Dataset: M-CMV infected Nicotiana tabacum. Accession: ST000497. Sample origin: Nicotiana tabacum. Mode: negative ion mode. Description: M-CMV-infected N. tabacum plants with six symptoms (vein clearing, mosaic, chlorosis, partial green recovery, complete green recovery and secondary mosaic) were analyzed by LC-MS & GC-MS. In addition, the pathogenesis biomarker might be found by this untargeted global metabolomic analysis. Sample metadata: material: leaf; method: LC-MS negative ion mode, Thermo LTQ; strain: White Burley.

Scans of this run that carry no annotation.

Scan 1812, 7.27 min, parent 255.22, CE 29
88.92  2; 97.12  2; 122.83  2; 124.70  1; 154.84  3; 165.14  6; 172.91  2; 183.02  2; 192.94  3; 195.70  2; 210.95  13; 214.10  3; 215.17  3; 223.26  2; 223.97  4; 228.39  7; 234.69  9; 236.39  4; 237.30  32; 241.07  25; 241.81  10; 243.12  7; 245.72  2; 246.73  6; 247.35  2; 250.30  3; 255.35  100

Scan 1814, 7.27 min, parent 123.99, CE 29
61.76  100; 79.52  97; 91.95  3; 103.62  3; 104.94  5; 123.84  30

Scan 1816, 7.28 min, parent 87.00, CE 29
85.87  8; 86.71  100

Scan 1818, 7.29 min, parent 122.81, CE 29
59.81  5; 78.02  8; 93.88  5; 103.63  7; 104.78  6; 105.93  2; 107.69  3; 122.82  100

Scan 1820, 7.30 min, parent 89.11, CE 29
87.97  6; 88.76  100

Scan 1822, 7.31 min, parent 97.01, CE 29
52.72  4; 96.73  100

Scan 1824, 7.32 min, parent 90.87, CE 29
70.94  1; 90.81  100

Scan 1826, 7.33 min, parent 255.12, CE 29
82.96  2; 166.89  5; 193.06  5; 195.32  6; 209.21  3; 210.87  14; 211.86  11; 214.36  2; 225.22  2; 226.24  4; 227.27  6; 230.10  4; 232.79  11; 233.51  11; 236.06  2; 237.05  38; 238.01  5; 239.17  4; 240.94  11; 246.06  11; 255.30  100

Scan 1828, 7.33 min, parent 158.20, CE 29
96.88  1; 110.98  1; 112.93  3; 113.91  1; 138.91  3; 141.04  1; 158.05  100

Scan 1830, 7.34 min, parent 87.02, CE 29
86.70  100

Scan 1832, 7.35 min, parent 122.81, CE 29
58.65  5; 59.64  7; 77.91  3; 93.99  4; 103.94  11; 104.93  6; 122.84  100

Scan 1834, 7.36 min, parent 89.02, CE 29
86.87  1; 88.72  100

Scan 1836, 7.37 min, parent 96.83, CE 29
52.70  2; 96.64  100

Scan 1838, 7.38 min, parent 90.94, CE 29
89.90  22; 90.77  100

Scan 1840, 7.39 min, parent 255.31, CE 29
112.80  3; 155.15  3; 170.07  8; 178.82  6; 190.99  8; 193.16  5; 194.01  7; 197.41  3; 208.39  14; 209.24  15; 210.71  15; 211.46  13; 212.09  5; 212.91  15; 226.14  8; 226.94  4; 230.93  6; 232.72  19; 235.29  3; 237.06  45; 241.89  18; 245.53  4; 247.14  7; 253.20  3; 255.34  100

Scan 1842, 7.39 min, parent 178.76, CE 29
118.63  3; 134.74  100; 143.01  5; 160.99  16; 179.08  2

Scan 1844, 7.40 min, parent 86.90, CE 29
85.85  8; 86.68  100

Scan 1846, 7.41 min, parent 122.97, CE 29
58.76  4; 59.68  3; 61.61  3; 77.80  5; 92.63  3; 93.88  2; 104.12  6; 105.06  13; 105.71  5; 122.87  100

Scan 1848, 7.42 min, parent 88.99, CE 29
70.91  1; 88.77  100

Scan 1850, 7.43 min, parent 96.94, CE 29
52.75  4; 96.68  100

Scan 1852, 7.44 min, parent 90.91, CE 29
73.06  1; 88.94  1; 90.80  100

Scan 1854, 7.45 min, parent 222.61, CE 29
121.03  3; 122.84  7; 135.96  3; 148.44  5; 151.99  3; 165.13  5; 176.82  5; 178.24  45; 178.86  100; 181.23  4; 182.57  2; 191.01  6; 193.99  3; 199.93  7; 201.43  3; 204.04  4; 204.77  13; 207.17  3; 208.95  54; 210.26  4; 214.28  5; 218.09  3; 219.38  7; 222.88  30

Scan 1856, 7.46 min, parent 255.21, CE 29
96.82  3; 181.06  3; 182.04  1; 191.84  4; 193.16  11; 195.22  5; 196.81  7; 209.18  6; 210.31  10; 211.02  38; 212.81  14; 214.92  5; 223.28  6; 227.15  3; 228.22  3; 229.18  6; 232.04  5; 235.98  20; 237.13  27; 238.07  9; 240.93  28; 241.86  13; 242.64  11; 243.51  15; 244.95  31; 245.88  16; 250.31  6; 255.26  100

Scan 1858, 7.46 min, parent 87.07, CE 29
85.70  5; 86.74  100

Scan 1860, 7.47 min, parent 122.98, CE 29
61.74  3; 77.50  6; 78.85  4; 79.74  5; 84.90  2; 88.00  1; 93.43  3; 95.02  1; 103.86  8; 104.91  9; 122.85  100

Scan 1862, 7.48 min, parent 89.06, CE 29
87.96  7; 88.77  100

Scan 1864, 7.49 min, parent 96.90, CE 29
52.58  4; 96.73  100

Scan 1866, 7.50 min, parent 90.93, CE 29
70.70  1; 71.99  1; 88.75  1; 90.78  100
